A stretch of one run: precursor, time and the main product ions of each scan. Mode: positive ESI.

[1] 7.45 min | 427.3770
191.1798 1.00, 409.3776 0.71, 121.1003 0.36, 149.1333 0.36, 150.1344 0.31, 107.0866 0.29, 346.2050 0.29, 179.2271 0.29, 410.3813 0.27, 251.2071 0.26, 409.3988 0.26, 294.1293 0.26, 123.1211 0.24, 203.1716 0.23, 205.1935 0.23, 163.1462 0.22, 93.0726 0.22, 178.1696 0.21

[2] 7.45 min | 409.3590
205.1911 1.00, 191.1772 0.97, 177.1642 0.90, 145.1020 0.82, 339.3097 0.70, 187.1432 0.57, 175.1472 0.51, 217.1859 0.50, 93.0717 0.49, 203.1783 0.47, 327.3159 0.47, 137.1313 0.45, 135.1113 0.44, 123.1250 0.41, 261.2599 0.40, 271.2253 0.37, 257.2202 0.33, 131.0830 0.31

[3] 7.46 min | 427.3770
191.1790 1.00, 249.2530 0.72, 217.1913 0.44, 255.2126 0.42, 342.0206 0.37, 121.0988 0.35, 135.1161 0.34, 107.0925 0.33, 119.0874 0.31, 93.0673 0.28, 107.0791 0.28, 192.1792 0.27, 179.1526 0.27, 109.1039 0.23, 177.1587 0.23, 207.1655 0.22, 287.2202 0.21, 164.1466 0.21

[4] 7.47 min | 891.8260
595.4608 1.00, 613.4817 0.72, 873.6807 0.33, 539.4531 0.32, 779.6137 0.31, 597.4919 0.30, 561.4692 0.28, 599.5013 0.25, 521.4265 0.22, 875.6926 0.22, 81.0741 0.21, 780.6176 0.20, 537.4377 0.18, 875.7432 0.17, 277.2061 0.17, 614.4850 0.16, 243.2048 0.16, 173.1349 0.15

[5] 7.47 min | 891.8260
595.4730 1.00, 613.4792 0.88, 596.4619 0.45, 614.4767 0.38, 597.4758 0.37, 599.5117 0.31, 277.2158 0.27, 873.7086 0.26, 473.3458 0.26, 597.4510 0.23, 876.7145 0.22, 615.5031 0.21, 778.5994 0.20, 875.7037 0.20, 874.6893 0.17, 479.3491 0.17, 371.3066 0.16, 521.4435 0.15

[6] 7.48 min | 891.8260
595.4686 1.00, 613.4745 0.65, 613.5021 0.54, 277.2162 0.33, 614.4772 0.28, 873.6851 0.19, 599.4966 0.17, 875.7182 0.17, 471.3624 0.17, 596.4619 0.16, 365.2631 0.16, 779.6174 0.15, 616.5046 0.15, 609.4142 0.14, 611.4866 0.14, 521.4462 0.13, 597.4904 0.12, 596.4889 0.12

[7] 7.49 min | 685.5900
341.0165 1.00, 429.0982 0.89, 342.0080 0.81, 267.0065 0.55, 430.1021 0.47, 76.8830 0.34, 268.0016 0.34, 221.0803 0.33, 355.0688 0.31, 430.0712 0.30, 644.5679 0.25, 295.1024 0.24, 667.4282 0.22, 396.9106 0.21, 646.5834 0.19, 654.2565 0.19, 281.0437 0.18, 649.5800 0.17

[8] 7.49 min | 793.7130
513.3863 1.00, 239.2198 0.91, 184.0782 0.80, 199.1369 0.39, 189.1633 0.34, 158.8067 0.33, 513.4093 0.32, 339.2903 0.31, 494.3494 0.30, 775.6197 0.29, 234.1840 0.27, 308.2981 0.27, 307.2527 0.26, 184.0699 0.25, 187.1427 0.24, 474.3310 0.24, 511.3844 0.24, 345.2785 0.23

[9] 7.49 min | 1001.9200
671.5354 1.00, 557.3310 0.65, 351.2284 0.47, 621.3914 0.25, 520.3679 0.23, 648.9250 0.23, 338.2354 0.19, 365.2106 0.19, 633.4262 0.19, 671.4645 0.19, 999.7055 0.19, 524.0567 0.18, 667.3570 0.18, 353.2178 0.16, 881.6273 0.15, 602.4584 0.14, 669.3829 0.14, 937.7557 0.14

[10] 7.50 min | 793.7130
683.5714 1.00, 637.4796 0.72, 695.4981 0.70, 107.0850 0.65, 540.4323 0.65, 387.3196 0.56, 585.4616 0.56, 777.7249 0.54, 235.0999 0.50, 441.3699 0.48, 778.5754 0.48, 261.2282 0.46, 677.5078 0.46, 379.2990 0.44, 611.4561 0.44, 585.4291 0.43, 174.0986 0.41, 680.4662 0.41

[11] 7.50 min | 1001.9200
853.5914 1.00, 702.4831 0.75, 521.1803 0.62, 826.5760 0.60, 958.8489 0.55, 719.2495 0.47, 749.2141 0.47, 369.1708 0.45, 719.4946 0.45, 671.4915 0.43, 873.6899 0.43, 403.1344 0.40, 635.5154 0.38, 815.5630 0.38, 426.2463 0.36, 860.7021 0.32, 967.7156 0.32, 237.8197 0.30

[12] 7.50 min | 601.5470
339.2912 1.00, 527.4838 0.62, 264.2395 0.54, 363.2460 0.51, 266.2562 0.50, 245.2286 0.36, 115.1110 0.32, 105.0683 0.26, 231.2097 0.24, 265.2492 0.24, 546.5098 0.23, 528.4794 0.22, 392.3283 0.21, 447.3715 0.21, 175.1500 0.19, 134.0369 0.19, 190.1629 0.17, 193.1902 0.17

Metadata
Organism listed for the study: Lecanicillium psalliotae
Acquired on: Xevo TQ MS
Strain: H35
Title: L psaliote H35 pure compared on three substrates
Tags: Hyperparasite fungi
MassIVE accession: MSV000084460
